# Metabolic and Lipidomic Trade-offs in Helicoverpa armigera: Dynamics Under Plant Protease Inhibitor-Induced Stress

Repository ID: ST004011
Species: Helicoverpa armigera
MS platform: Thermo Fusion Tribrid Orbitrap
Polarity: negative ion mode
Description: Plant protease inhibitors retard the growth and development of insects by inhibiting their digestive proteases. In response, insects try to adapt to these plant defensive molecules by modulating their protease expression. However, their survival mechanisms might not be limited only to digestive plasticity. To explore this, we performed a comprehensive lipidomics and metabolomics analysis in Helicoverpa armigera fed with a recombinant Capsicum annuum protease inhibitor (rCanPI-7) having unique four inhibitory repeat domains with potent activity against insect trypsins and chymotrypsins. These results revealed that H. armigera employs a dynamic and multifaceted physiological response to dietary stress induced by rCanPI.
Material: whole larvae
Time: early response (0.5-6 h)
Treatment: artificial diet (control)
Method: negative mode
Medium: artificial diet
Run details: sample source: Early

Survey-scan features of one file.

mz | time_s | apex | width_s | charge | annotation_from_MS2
652.5530 | 726 | 8.8e5 | 15 | 1 | C39H74NO6-
423.4212 | 726 | 1.1e5 | 13 | 1 |
818.6386 | 726 | 1.0e5 | 17 | - |
752.5604 | 729 | 1.0e6 | 26 | 1 |
640.5529 | 729 | 3.8e5 | 17 | 1 | C38H74NO6-
622.5422 | 729 | 1.2e5 | 19 | 1 | C38H72NO5-
610.5428 | 730 | 7.0e6 | 13 | 1 | C37H72NO5-
771.5736 | 730 | 2.4e5 | 26 | 1 |
715.5769 | 730 | 2.2e5 | 17 | - |
796.5861 | 730 | 9.2e4 | 22 | 1 | C45H84NO8P [M-H]-
770.5714 | 732 | 1.3e6 | 15 | 1 | PE 38:2, C43H82NO8P [M-H]-
778.6169 | 732 | 2.7e5 | 19 | 1 |
842.6354 | 732 | 1.7e5 | 15 | 1 | C47H88NO11-
838.5568 | 732 | 1.2e5 | 21 | 1 |
967.5706 | 734 | 1.5e5 | 36 | - |
740.5608 | 736 | 5.1e5 | 16 | 1 |
600.5135 | 736 | 2.4e5 | 19 | 1 |
716.5804 | 736 | 9.6e4 | 19 | 1 |
818.5926 | 739 | 7.1e5 | 20 | 1 |
966.5670 | 739 | 2.7e5 | 42 | - |
887.6109 | 741 | 1.3e5 | 18 | 1 |
612.5569 | 743 | 1.6e6 | 14 | 1 |
819.6240 | 743 | 9.2e5 | 21 | 1 |
642.5681 | 743 | 3.0e5 | 14 | 1 | C38H76NO6-
742.5763 | 743 | 2.4e5 | 12 | 1 |
758.5705 | 743 | 2.2e5 | 16 | 1 |
789.6128 | 744 | 8.2e5 | 16 | 1 | SM 37:1;O2, C42H85N2O6P [M+HCOO]-
666.5680 | 744 | 5.0e5 | 14 | 1 | C40H76NO6-
698.5943 | 744 | 4.5e5 | 12 | 1 | C41H80NO7-
609.5580 | 744 | 4.0e5 | 12 | 1 |
796.5479 | 744 | 3.1e5 | 14 | 1 |
644.5392 | 744 | 1.2e5 | 14 | 1 |
864.5348 | 744 | 1.0e5 | 16 | 1 |
886.5790 | 744 | 9.2e4 | 24 | 1 |
654.5681 | 746 | 1.4e6 | 14 | 1 | C39H76NO6-
831.6205 | 746 | 2.0e5 | 18 | 1 |
857.6072 | 746 | 1.3e5 | 12 | 1 |
624.5574 | 748 | 7.9e5 | 14 | 1 | C38H74NO5-
801.6129 | 748 | 7.6e5 | 21 | 1 | C43H85N2O6P [M+HCOO]-
636.5574 | 748 | 6.7e5 | 14 | 1 | C39H74NO5-
